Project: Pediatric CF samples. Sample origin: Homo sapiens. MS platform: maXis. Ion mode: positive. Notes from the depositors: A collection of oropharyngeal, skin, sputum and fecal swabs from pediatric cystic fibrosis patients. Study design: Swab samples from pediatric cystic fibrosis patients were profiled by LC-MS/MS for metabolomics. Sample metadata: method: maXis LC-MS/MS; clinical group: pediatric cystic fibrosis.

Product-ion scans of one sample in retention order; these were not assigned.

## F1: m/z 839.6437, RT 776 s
839.6459:100,836.7156:75,175.1357:50,837.6284:42
835.7040:33,117.0872:31,836.6219:30,837.7116:30
173.1272:29,551.8824:29,87.0377:26,737.4977:24
190.1654:24,273.1848:23,836.5734:23,311.2965:22
201.2033:21,153.1335:21,181.1225:20,306.2043:20
447.3031:20,233.1678:20,219.1180:19,362.2578:19
430.9092:19,380.7557:18,655.9606:18,229.1755:17

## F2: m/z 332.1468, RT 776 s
149.0562:100,105.0279:50,150.0579:17,106.0323:6
240.2706:4,130.0367:4,100.1053:4,188.1100:4
150.0296:3

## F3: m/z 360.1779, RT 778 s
105.0292:100,163.0721:29,106.0336:10,164.0816:5
125.0238:2,212.1190:2

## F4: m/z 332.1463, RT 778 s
149.0570:100,105.0292:88,150.0579:13,106.0313:10
240.2691:6,119.0789:5,105.1385:4,149.1100:4
151.0634:4

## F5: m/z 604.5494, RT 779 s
255.2282:100,365.1322:36,256.2338:28,261.1113:12
337.1085:9,283.2603:9,291.1928:6,210.1051:6
297.2735:6,321.1799:6,284.2594:6,317.2047:5
566.3625:5,147.0123:5,602.5898:5,292.1905:5
195.2023:5,97.0939:5,89.0550:4,107.0428:4
229.1839:4,366.1309:4,293.9478:4,309.2815:4
233.0178:4,156.9430:4,196.1208:4,197.1236:3

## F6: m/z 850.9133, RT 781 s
207.1022:100,283.2625:71,133.0818:69,163.0754:61
847.6758:61,848.6603:56,147.0432:45,251.1278:43
337.1976:40,117.0862:31,339.1870:28,119.0469:27
189.0883:27,337.0963:26,848.7150:25,159.1371:23
145.0608:22,177.1115:22,192.1681:22,371.2343:22
284.2594:21,164.0730:20,471.2690:20,847.6180:20
850.9191:20,369.1885:20,808.9962:20,774.6453:20

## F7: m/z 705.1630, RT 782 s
365.1336:100,366.1363:20,233.1730:20,175.1296:15
563.3763:13,157.1185:11,117.0863:11,447.2932:10
505.3300:9,679.4542:8,186.1172:7,525.3485:7
115.0730:6,621.4233:6,389.2490:6,380.2403:5
273.1823:5,291.2122:4,226.9462:4,701.5264:4
244.1612:4,409.7685:4,622.4299:4,379.2304:4
176.1327:4,680.4682:4,506.3361:3,438.2870:3

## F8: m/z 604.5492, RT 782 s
255.2277:100,256.2326:51,365.1353:40,283.2588:24
366.1295:16,135.1125:9,395.3681:9,291.1875:8
602.5254:8,300.2793:7,187.1292:6,158.9684:6
284.2522:6,261.1475:6,261.1802:6,147.1225:6
337.0971:5,241.1912:5,237.0835:5,254.7867:5
396.3654:5,115.0344:5,197.0767:5,291.1156:5
293.1736:4,297.2744:4,343.2495:4,111.1123:4

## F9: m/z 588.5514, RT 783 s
283.2587:100,151.1112:9,586.5331:9,151.0882:8
235.1435:8,266.1694:8,284.2646:8,417.0580:7
310.2878:7,554.3623:7,152.9267:7,245.1118:7
173.0823:6,175.1054:6,295.1998:6,304.2603:6
80.9484:6,255.2242:6,526.3474:5,306.2661:5
327.1898:5,429.0783:5,301.2872:5,297.2730:5
211.1508:5

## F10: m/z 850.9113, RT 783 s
283.2591:100,848.6843:65,163.0751:59,119.0483:57
251.1272:50,177.1087:36,284.2616:35,191.0732:32
233.1713:30,89.0547:28,207.1026:27,133.0793:26
847.6753:23,337.1063:21,565.4094:19,222.1445:18
221.1323:18,469.2796:18,846.7092:18,226.9504:17
165.0760:17,165.0562:16,513.3154:16,429.0898:15
155.0976:15,123.0472:15,705.5760:15,819.7117:15

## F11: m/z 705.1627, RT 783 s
365.1346:100,366.1421:16,117.0869:14,563.3744:13
186.1214:12,175.1303:12,389.2458:11,447.2913:11
233.1713:10,505.3341:10,621.4258:10,679.4575:9
157.1191:8,273.1847:8,409.2654:8,496.3239:6
438.2827:5,506.3427:5,680.4678:5,622.4155:5
448.2937:5,380.2415:4,244.1614:4,291.2161:4
438.7758:4,371.2386:4,215.1644:4,467.3053:4

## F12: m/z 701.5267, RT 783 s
117.0865:100,175.1292:95,233.1729:91,505.3436:71
291.2124:68,389.2507:60,563.3743:59,621.4228:53
679.4683:52,409.2675:47,115.0711:45,157.1181:45
447.2939:40,307.2628:39,438.2845:35,309.2264:33
701.5344:32,680.4664:30,331.2167:28,699.5423:27
186.1205:26,108.0794:25,234.1762:24,273.1830:24
226.9513:23,118.0909:22,525.3536:22,448.2988:22

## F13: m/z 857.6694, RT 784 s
857.6631:100,283.2610:47,855.6983:26,855.8660:24
855.6292:21,233.1732:20,720.6152:20,108.0809:19
423.3546:18,505.3292:13,854.6248:13,721.6141:12
175.1362:12,854.7187:11,284.2621:11,853.7350:11
236.2649:11,99.0787:11,157.1158:11,365.1280:11
213.0962:10,853.6745:10,523.8757:10,271.2104:9
427.3470:9,81.0624:9,279.0881:9,408.7557:9

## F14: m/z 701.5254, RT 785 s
175.1288:100,117.0863:81,447.2890:77,389.2520:71
621.4144:63,679.4569:63,505.3325:58,291.2131:58
233.1715:54,115.0698:44,563.3734:43,680.4649:42
108.0807:39,186.1192:39,197.1125:35,234.1727:32
157.1187:31,349.2559:29,523.3809:28,467.3073:27
699.5518:27,307.2625:26,367.2573:24,438.2892:24
554.3709:21,619.4078:19,564.3691:19,215.1432:19

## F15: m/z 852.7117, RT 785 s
283.2608:100,284.2639:24,852.7228:24,133.0811:9
338.1100:8,849.6821:6,163.0732:5,850.7019:5
177.1067:4,271.2538:4,807.9999:4,147.0437:4
296.2304:4,127.1519:3,281.2515:3,203.1752:3
125.0921:3,253.1404:3,205.1287:3,134.0849:3
151.1269:3,204.1806:3,356.0812:3,117.0856:3
531.4345:3,163.1096:3,221.1369:3,226.9493:3

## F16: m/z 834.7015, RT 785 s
309.2748:100,834.6980:30,831.6830:23,549.4228:23
550.4298:21,175.1277:15,311.2872:14,362.9203:13
133.0830:12,832.7100:12,801.6241:11,550.5348:10
341.0152:9,158.9624:9,795.5530:9,461.6640:9
310.2799:9,207.1016:8,193.1148:8,215.1301:8
93.0649:8,150.1296:8,558.4301:8,482.3585:7
173.1180:7,239.1513:7,189.1565:7,209.1590:7

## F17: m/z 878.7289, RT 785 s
309.2761:100,878.7269:55,310.2818:25,147.1107:25
521.4008:19,217.1949:16,175.1316:15,876.6403:15
311.2909:15,876.7123:14,117.0963:12,420.8783:11
294.9400:11,363.2734:10,506.6821:10,554.8686:10
187.1441:10,365.1416:9,319.7413:9,853.6040:9
447.2863:9,456.3159:9,292.2185:8,153.1251:8
159.1339:8,215.1820:8,739.4515:8,875.6390:8

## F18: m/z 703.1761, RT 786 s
365.1335:100,175.1301:71,233.1714:57,117.0868:46
505.3329:45,621.4157:44,447.2922:40,679.4610:36
291.2121:35,273.1831:25,115.0728:25,409.2644:24
389.2457:24,157.1191:23,563.3753:22,186.1201:20
215.1415:19,331.2063:17,467.3034:14,206.1355:14
380.2454:14,351.2233:14,438.2904:11,244.1620:11
226.9500:11,448.2928:10,349.2616:10,564.3755:10

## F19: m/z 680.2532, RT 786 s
365.1329:100,337.1023:43,366.1366:27,338.1056:8
367.1431:3

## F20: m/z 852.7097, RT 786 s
283.2598:100,852.7108:33,284.2655:11,849.6938:8
327.2855:7,337.1084:7,850.6613:6,295.1055:6
133.0812:6,413.3782:5,328.2928:5,117.0848:5
565.4235:4,371.2246:4,107.0807:4,505.3374:4
599.4802:4,500.6898:4,243.1687:3,429.0789:3
421.3455:3,145.0591:3,226.9477:3,539.4476:3
193.1215:3,233.0205:3,125.0520:3,531.3137:3

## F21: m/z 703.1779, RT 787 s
365.1346:100,175.1302:62,233.1725:61,447.2932:47
117.0862:46,505.3354:36,679.4622:33,621.4200:32
157.1190:31,291.2154:26,273.1821:25,186.1201:25
563.3734:23,115.0707:22,215.1415:20,244.1616:19
389.2493:18,622.4209:17,438.2810:17,409.2639:16
467.3051:15,564.3862:13,206.1397:11,108.0818:11
525.3454:11,380.2429:11,603.4142:10,302.2040:10

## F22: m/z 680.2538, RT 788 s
365.1343:100,337.1024:45,366.1379:21,338.1058:10
367.1426:4

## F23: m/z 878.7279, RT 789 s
309.2770:100,878.7313:42,337.1003:29,310.2766:25
226.9426:16,175.1317:16,311.2929:12,302.8910:11
365.1405:10,157.0989:10,115.0732:10,204.1595:10
563.5237:10,420.8788:10,597.4570:9,138.1323:9
354.3191:8,514.8060:8,249.1816:8,125.0912:8
429.8532:8,642.4396:8,436.3032:8,563.4899:7
164.9144:7,397.3316:7,436.8744:7,822.5793:7

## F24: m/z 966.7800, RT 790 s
309.2744:100,966.7861:34,183.2059:16,310.2815:16
353.3021:15,441.3553:11,311.2058:11,259.1491:10
964.7643:10,243.9326:10,430.9153:10,177.1222:10
115.0342:9,484.7720:9,421.3539:9,337.1008:8
341.2533:8,166.0905:8,964.6834:8,473.8396:8
149.1316:8,282.2404:8,315.2795:8,320.1991:8
424.3909:7,148.1097:7,161.1190:7,226.9493:7

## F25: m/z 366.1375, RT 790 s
366.1339:100,105.0286:41,337.1139:40,148.0828:32
179.0622:31,243.0963:27,184.8788:26,184.8973:26
109.0623:22,147.0989:22

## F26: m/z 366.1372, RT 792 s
162.0910:100,100.1058:83,128.9464:80,224.0932:77
117.0674:72,184.8871:70,228.1317:63,366.1415:63
235.0945:50

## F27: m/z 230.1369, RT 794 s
124.0836:100,107.0562:70,230.1351:55,148.0831:51
149.0791:31,189.1057:16,125.0823:14,173.0904:14
214.1061:12,172.0826:12,108.0452:10,108.0596:10
109.0695:10,83.0574:8,145.0728:8,158.0449:7
146.0598:7,150.0832:7,121.0694:7,186.1040:7
173.0653:7,91.0505:6,131.1452:6,133.0577:6
131.0544:6,154.0611:6,97.0716:6,132.0653:6

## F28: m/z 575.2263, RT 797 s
337.1009:100,365.1319:40,261.1058:40,338.1092:21
366.1327:8,164.9173:8,371.1619:6,265.1462:5
262.1122:5,300.8939:5,139.0743:4,238.9385:4
306.8644:4,367.1306:4,320.8772:4,232.9168:4
235.0470:3,233.0693:3,572.3149:3,259.1206:3
262.9025:3,453.0979:3,265.1067:2,254.8989:2
259.0927:2,456.8452:2,302.9727:2,380.8435:2

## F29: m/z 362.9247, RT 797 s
105.0293:100,163.0713:26,164.0761:19,106.0317:6
124.0624:5,158.9604:5,207.1108:5,320.1449:5
249.0943:4,164.9149:4,106.8457:4,347.1480:4
321.1239:4,239.0854:3

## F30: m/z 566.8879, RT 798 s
226.9471:100,158.9592:41,337.1013:22,90.9715:15
249.1042:9,362.9192:9,365.1372:8,226.8824:7
227.9545:7,256.0803:7,162.9907:7,338.1076:6
274.8003:6,423.2080:6,159.9607:6,365.1075:6
234.9052:5,224.0177:5,229.0746:5,232.9109:5
359.7966:5,221.1295:5,251.1416:5,252.1364:5
368.8887:5,348.7878:5,164.9176:5,227.0854:4

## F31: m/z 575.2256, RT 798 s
337.1036:100,365.1357:95,261.1086:50,338.1068:19
366.1371:18,243.0919:8,263.1172:6,262.1142:6
233.0764:5,338.1816:5,232.8916:4,337.2931:4
306.9006:4,184.8893:4,226.9508:4,259.0924:3
374.7889:3,184.0753:3,233.1075:3,158.9604:3
260.8853:2,300.8929:2,572.3057:2,432.9893:2
265.1180:2

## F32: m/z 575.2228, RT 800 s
337.1033:100,365.1341:80,261.1076:60,338.1060:18
262.1116:8,233.0750:7,366.1407:5,230.1199:4
220.9265:4,259.0924:4,303.0652:3,46.9025:3
339.2249:3,412.7335:3,338.1693:3,166.9130:3
516.9816:3,249.8882:3,269.1350:3,338.1953:3
367.1448:3,415.0389:3,508.7350:2,526.7440:2
212.9099:2,376.8308:2,531.0435:2,328.7856:2

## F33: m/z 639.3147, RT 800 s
325.1971:100,337.1041:82,338.1099:24,90.9715:20
326.2015:12,323.1872:8,313.2674:8,220.9287:8
107.0448:7,296.1389:6,380.8387:6,621.7277:6
288.9210:6,480.7596:6,428.8377:5,256.9392:5
263.2534:5,478.7769:5,269.1316:5,365.1412:5
319.9177:5,325.1560:5,484.7507:5,184.8897:5
422.7252:5,600.0062:5,339.1115:4,496.7976:4

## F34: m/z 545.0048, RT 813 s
337.1032:100,233.0714:22,338.1067:17,399.0723:14
285.0635:12,215.0197:11,417.0850:8,371.0792:8
232.9268:8,149.0551:7,84.9605:5,400.0809:5
352.8285:5,424.4768:5,228.9284:4,439.6933:4
394.7443:4,197.9635:4,233.0320:4,462.7251:4
197.0105:4,372.0912:3,401.0611:3,412.1062:3
379.1236:3,404.8681:3,207.0941:3,210.9425:3

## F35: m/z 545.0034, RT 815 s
337.1014:100,399.0730:51,338.1026:23,233.0748:15
149.0546:10,418.0919:9,516.5193:7,233.0346:7
221.1329:7,417.0898:6,161.9857:6,165.9246:6
300.3111:6,383.0799:6,286.7413:6,440.7452:6
514.0015:5,343.2357:5,371.0602:5,337.1729:5
384.0834:5,399.3687:5,402.7809:5,251.0076:5
366.8118:5,464.7377:5,487.1673:5,498.2208:5

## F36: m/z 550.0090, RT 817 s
337.1020:100,338.1049:25,526.9941:13,233.0764:10
133.9638:9,470.9828:8,517.9880:8,509.9873:6
115.9554:6,365.1401:6,131.9729:5,485.2901:4
338.1688:4,376.9066:4,339.1134:4,497.7483:4
369.0346:4,415.0365:3,453.4682:3,383.1077:3
471.9720:3,414.9807:3,424.9823:3,284.9120:3
508.9752:3,399.0737:3,521.2432:3,507.1408:3

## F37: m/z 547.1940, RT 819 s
337.1030:100,338.1124:26,133.9698:6,417.0953:5
184.9525:4,523.8718:4,513.8646:4,114.9658:4
289.0476:4,371.1952:4,146.0219:4,252.9240:4
113.9562:4,151.9760:4,319.7924:4,422.0681:4
233.0757:4,269.0914:3,447.2898:3,348.9756:3
389.0921:3,371.0938:3,230.8867:3,446.8513:3
446.9102:3,200.9808:3,149.9288:3,116.9515:3

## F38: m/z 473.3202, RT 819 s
200.0596:100,202.0575:19,333.8142:11,199.0525:9
213.0155:9,295.0689:9,270.1241:9,320.7924:9
279.9157:9,201.0559:8,320.8776:8,158.9970:8
278.8090:8,370.7611:8,249.1391:7,347.7654:7
326.2036:7,288.7585:7,352.8094:7,344.2515:7
456.2013:7,149.9802:7,333.1484:6,150.0598:6
324.2985:6,470.9430:6,248.9400:6,250.9876:6

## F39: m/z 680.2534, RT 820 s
365.1345:100,337.1025:46,366.1362:19,338.1047:7

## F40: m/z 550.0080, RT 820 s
337.1004:100,338.1053:33,526.9967:19,339.1074:12
527.4882:9,233.0753:9,151.9766:8,133.9666:8
115.9552:5,462.7847:5,113.9588:5,261.1075:5
365.1361:5,496.4463:4,482.9059:4,358.9225:4
455.6864:4,201.9638:4,410.7295:4,503.3341:4
510.9925:4,472.9049:4,507.7047:4,482.9453:4
527.9855:4,131.9869:4,340.1075:4,338.0668:3

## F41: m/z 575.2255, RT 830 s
365.1348:100,337.1014:92,261.1069:33,366.1407:26
338.1061:25,464.2803:7,339.1186:7,539.7971:6
369.8802:6,405.0183:6,404.7517:5,369.0402:5
475.9903:5,259.1128:5,365.1946:5,265.1393:5
197.0075:5,380.9434:5,532.8925:5,428.1121:4
263.1205:4,233.0760:4,376.9894:4,409.7803:4
520.7421:4,243.0989:4,455.0251:4,376.7570:4

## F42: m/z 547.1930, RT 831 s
337.1035:100,338.1083:22,233.0782:13,215.0213:5
149.0534:3,278.1580:2,261.1174:2,399.0595:2
495.1318:2

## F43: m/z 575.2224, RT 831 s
337.0997:100,365.1337:69,366.1358:39,261.1031:35
233.0816:18,565.3710:8,533.0804:7,338.1094:7
486.9597:6,268.8730:6,215.1218:6,554.2327:6
125.0262:6,339.1124:5,467.1334:5,163.0698:4
301.0322:4,540.7346:4,339.8208:4,234.0393:4
351.8180:4,358.9489:4,392.7409:4

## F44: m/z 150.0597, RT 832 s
105.0281:100,135.1003:23,106.0418:17,77.0324:15
134.0958:9,92.8986:7,141.9610:4,125.9473:4
90.8993:4

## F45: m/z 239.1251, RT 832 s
105.0302:100,179.0011:12,165.9951:12,136.0847:10
147.9800:10,197.0116:9,154.9509:9,143.0776:8
149.9842:8,153.9887:7,154.9372:7,199.0420:6
118.9167:6,148.9819:6,196.9044:6,196.9539:5
183.9976:5,222.8208:5
